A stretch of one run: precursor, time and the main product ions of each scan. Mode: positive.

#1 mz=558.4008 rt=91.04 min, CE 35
<mz>276.090 333.120 394.270 423.373 523.023</mz>
<rel_int>23 9 7 100 32</rel_int>

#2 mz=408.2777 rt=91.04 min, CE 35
<mz>169.142 195.200 227.036 242.913 265.034 281.292 285.123 287.180 357.123 358.989 373.222 390.194 391.290</mz>
<rel_int>19 32 24 42 26 24 62 55 37 80 100 56 81</rel_int>

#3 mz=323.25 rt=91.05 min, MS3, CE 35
<mz>102.862 104.815 117.027 120.912 127.005 131.211 142.940 149.466 153.023 157.037 164.964 167.299 169.009 173.145 175.061 176.831 183.033 193.188 223.244 225.325 234.184 237.162 239.388 243.057 245.284 246.475 247.223 251.412 257.419 263.326 265.213 268.831 277.367 295.449 305.403 307.461</mz>
<rel_int>7 4 20 28 5 4 18 6 11 14 12 9 67 6 7 7 80 9 9 12 12 6 5 14 16 4 14 5 4 6 15 10 10 25 100 13</rel_int>

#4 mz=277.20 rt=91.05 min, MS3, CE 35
<mz>80.769 92.950 94.931 97.026 106.842 121.066 123.131 130.939 133.034 135.092 147.202 149.110 151.133 159.073 161.066 163.110 167.098 171.245 173.218 175.170 177.241 179.007 181.170 185.188 189.221 193.065 195.169 199.003 207.113 215.292 217.146 221.200 231.215 235.059 241.257 259.243</mz>
<rel_int>7 10 8 6 7 18 5 7 6 25 12 45 6 7 27 58 4 4 11 30 14 16 13 12 11 10 18 5 27 4 23 40 25 12 56 100</rel_int>

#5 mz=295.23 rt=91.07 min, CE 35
<mz>277.190</mz>
<rel_int>100</rel_int>

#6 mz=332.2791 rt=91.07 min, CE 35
<mz>168.901 171.083 177.064 182.898 197.090 201.019 209.049 215.117 219.155 221.130 221.884 225.122 233.238 240.269 243.279 253.901 258.199 261.167 279.181 291.118 296.899 300.999 311.927 314.162 314.994</mz>
<rel_int>16 6 9 13 7 10 6 18 11 29 14 16 10 5 14 8 9 38 72 7 12 10 18 100 55</rel_int>

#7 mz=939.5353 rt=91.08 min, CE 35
<mz>545.290 625.752 627.285 660.394 702.529 821.433 840.347 867.388 903.588 905.493 921.364</mz>
<rel_int>8 6 19 4 21 6 30 12 100 27 9</rel_int>

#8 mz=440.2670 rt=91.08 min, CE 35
<mz>129.050 181.057 203.053 213.015 217.118 233.004 242.877 245.292 255.216 259.275 265.940 281.174 285.729 291.329 295.088 308.264 312.293 326.825 328.164 334.323 339.291 370.664 373.285 376.178 376.803 381.434 391.352 394.306 398.091 405.198 408.430 416.931 421.513 422.368 423.140 425.359</mz>
<rel_int>6 20 11 18 4 3 13 15 4 12 10 20 9 7 14 7 4 3 6 3 18 4 20 9 6 6 6 4 4 27 3 7 47 100 29 14</rel_int>

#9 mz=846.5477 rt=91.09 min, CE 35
<mz>283.056 299.124 443.227 465.160 498.452 519.129 534.155 551.674 553.530 592.708 593.514 595.018 606.278 607.359 646.443 647.294 663.462 684.268 688.410 703.781 707.549 710.821 728.593 729.389 734.649 746.632 747.393 783.518 788.088 792.544 804.500 810.429 811.824 828.561 829.536 830.267</mz>
<rel_int>6 7 4 9 5 7 5 15 4 7 12 7 13 15 31 32 5 11 17 5 26 9 22 32 9 100 73 5 8 10 7 8 16 85 41 4</rel_int>

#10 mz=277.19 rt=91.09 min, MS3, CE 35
<mz>93.067 95.063 107.186 117.115 121.026 122.977 133.024 135.021 147.121 149.101 151.146 159.168 161.086 163.140 167.037 171.054 172.984 175.142 177.004 178.984 181.135 185.225 189.197 193.269 195.086 203.186 207.062 213.158 215.120 217.227 221.212 231.244 235.280 241.259 249.197 259.195</mz>
<rel_int>11 11 5 6 28 6 13 60 20 76 6 8 29 75 16 16 17 38 24 10 16 14 14 14 16 16 41 15 6 37 64 55 55 95 8 100</rel_int>

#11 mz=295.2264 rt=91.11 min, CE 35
<mz>277.250</mz>
<rel_int>100</rel_int>

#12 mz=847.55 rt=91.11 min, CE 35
<mz>377.387 407.398 427.691 463.842 517.423 534.206 551.571 606.366 619.382 632.681 640.118 646.452 647.481 688.714 689.559 706.372 707.217 710.153 711.448 728.551 729.440 746.538 747.556 748.519 756.705 761.675 762.984 771.828 773.708 793.716 810.757 811.820 812.641 817.954 828.585 829.536</mz>
<rel_int>4 4 4 5 11 13 5 29 6 5 6 72 16 10 6 7 5 6 7 43 9 100 79 4 4 7 5 6 9 8 16 22 9 8 42 44</rel_int>

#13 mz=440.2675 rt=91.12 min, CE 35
<mz>132.868 179.044 184.931 198.962 227.125 228.863 231.168 236.025 253.148 266.767 297.342 337.310 338.357 339.417 353.349 362.390 363.294 364.368 369.180 373.419 409.460 422.230 422.933 425.163</mz>
<rel_int>6 6 14 15 13 3 3 11 11 4 4 5 11 10 16 4 9 5 13 5 16 100 12 18</rel_int>

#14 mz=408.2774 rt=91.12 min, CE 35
<mz>140.998 151.026 185.148 203.096 204.865 220.029 229.099 245.060 265.215 282.305 285.079 286.833 307.313 320.047 328.252 336.313 341.212 355.215 358.260 359.158 363.316 372.258 372.957 374.088 380.455 390.270 390.904</mz>
<rel_int>16 8 6 8 9 27 39 38 25 9 5 26 22 5 13 7 56 19 77 37 9 23 18 10 13 100 45</rel_int>

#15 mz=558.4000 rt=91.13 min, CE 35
<mz>203.224 379.108 399.295 405.389 423.387 433.190 475.191 491.481 505.291 507.616 521.378 523.324 540.518</mz>
<rel_int>4 2 2 20 100 12 2 5 9 11 4 12 6</rel_int>

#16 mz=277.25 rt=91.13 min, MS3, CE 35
<mz>92.880 94.917 106.885 121.044 124.928 135.071 137.057 147.112 148.972 152.949 157.065 158.944 161.118 163.048 164.805 166.927 171.122 173.145 175.157 177.147 179.114 181.043 185.169 189.077 193.032 195.122 199.211 203.189 207.200 213.086 217.164 221.198 231.323 235.264 241.183 259.271</mz>
<rel_int>13 6 7 26 4 42 5 13 57 7 6 6 19 48 3 13 8 8 21 16 17 13 9 11 14 18 9 10 35 6 22 35 22 44 87 100</rel_int>

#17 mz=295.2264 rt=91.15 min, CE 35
<mz>138.864 183.177 197.107 211.171 221.167 239.085 255.175 279.211</mz>
<rel_int>2 2 5 2 6 11 2 100</rel_int>

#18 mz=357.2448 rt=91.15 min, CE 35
<mz>251.297 265.214 323.345 341.262</mz>
<rel_int>36 18 4 100</rel_int>

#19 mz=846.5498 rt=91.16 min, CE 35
<mz>519.570 566.374 606.377 607.508 632.102 646.321 647.483 689.549 706.292 707.544 710.572 711.530 728.465 729.509 746.488 747.559 793.715 810.513 811.826 828.553 829.691</mz>
<rel_int>15 15 24 45 9 46 14 12 46 11 9 19 40 11 100 31 11 4 21 40 33</rel_int>

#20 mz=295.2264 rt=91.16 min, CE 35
<mz>278.154</mz>
<rel_int>100</rel_int>

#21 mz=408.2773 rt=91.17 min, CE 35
<mz>135.114 141.132 147.167 165.178 169.150 177.207 201.957 213.933 217.136 223.254 230.098 277.177 282.915 287.153 309.132 312.881 333.335 341.208 358.379 373.017 377.376 381.291 390.045 391.449</mz>
<rel_int>43 21 19 13 9 54 33 21 16 13 14 28 10 26 11 15 11 40 43 100 30 16 76 90</rel_int>

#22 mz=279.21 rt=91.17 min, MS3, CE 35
<mz>96.851 108.903 112.968 118.877 123.075 132.994 134.942 137.089 147.071 149.112 151.373 153.087 154.602 160.925 169.008 172.061 173.048 175.205 177.093 183.087 187.332 188.972 197.140 203.123 205.152 208.088 219.233 221.212 223.196 231.264 232.874 235.152 237.160 241.389 243.302 261.189</mz>
<rel_int>9 9 4 10 13 3 11 6 12 9 4 4 4 6 26 4 14 4 9 15 4 5 3 17 6 4 5 78 4 4 8 5 38 9 11 100</rel_int>

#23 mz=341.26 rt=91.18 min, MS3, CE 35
<mz>109.203 110.893 121.075 144.991 158.906 160.948 163.111 187.249 217.262 229.336 233.310 234.629 247.198 251.382 257.018 268.889 321.431 323.251</mz>
<rel_int>6 6 34 8 15 6 8 17 8 6 83 9 42 100 3 6 7 63</rel_int>

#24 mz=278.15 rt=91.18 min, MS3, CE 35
<mz>108.021 116.932 120.961 122.009 126.079 131.814 134.759 136.012 143.970 148.165 149.070 150.031 154.006 162.118 164.087 166.269 167.212 174.460 176.164 177.145 178.016 180.986 186.067 196.075 200.205 207.515 208.257 217.391 218.338 222.266 231.183 232.043 235.139 236.127 242.198 260.265</mz>
<rel_int>9 4 6 6 8 5 12 24 6 7 15 24 5 18 23 8 6 5 15 4 4 4 8 16 6 17 17 11 5 26 4 28 12 13 67 100</rel_int>

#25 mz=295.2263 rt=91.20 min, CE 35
<mz>108.905 123.027 153.019 196.975 221.247 237.228 239.106 255.232 257.026 279.153</mz>
<rel_int>2 3 3 8 4 6 12 3 3 100</rel_int>

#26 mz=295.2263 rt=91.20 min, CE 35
<mz>278.199</mz>
<rel_int>100</rel_int>

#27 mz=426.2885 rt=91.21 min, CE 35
<mz>170.062 174.915 238.951 246.764 265.066 279.139 283.837 286.824 306.894 309.937 332.268 343.396 351.341 355.782 363.266 366.354 373.104 377.193 381.357 382.351 385.088 391.194 397.890 406.289 408.386 409.313</mz>
<rel_int>10 11 9 4 6 3 4 6 5 2 21 4 3 7 10 9 5 32 16 5 26 5 5 11 100 60</rel_int>

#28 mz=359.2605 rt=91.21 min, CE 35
<mz>251.311 265.147 315.293 323.283 341.291</mz>
<rel_int>28 10 3 4 100</rel_int>

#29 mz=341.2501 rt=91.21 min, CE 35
<mz>137.010 162.972 175.130 301.344 325.182</mz>
<rel_int>3 3 3 2 100</rel_int>

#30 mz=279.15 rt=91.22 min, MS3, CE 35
<mz>95.047 95.810 97.011 98.882 107.200 107.851 109.166 121.025 124.667 137.119 141.151 147.405 149.024 159.091 163.191 164.145 165.252 167.895 169.081 175.071 178.985 182.960 190.119 197.035 202.993 205.218 215.105 219.117 221.105 223.325 233.034 235.340 237.465 241.316 243.157 261.245</mz>
<rel_int>6 5 9 6 11 7 3 4 5 26 9 4 14 7 7 11 12 4 6 6 5 17 7 6 11 8 9 12 53 5 6 7 22 4 21 100</rel_int>

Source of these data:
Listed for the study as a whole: food metagenome, blank sample
MS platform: LTQ-FT (Thermo Fisher Scientific)
Sample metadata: food: Tofu; organism: food metagenome
Dataset: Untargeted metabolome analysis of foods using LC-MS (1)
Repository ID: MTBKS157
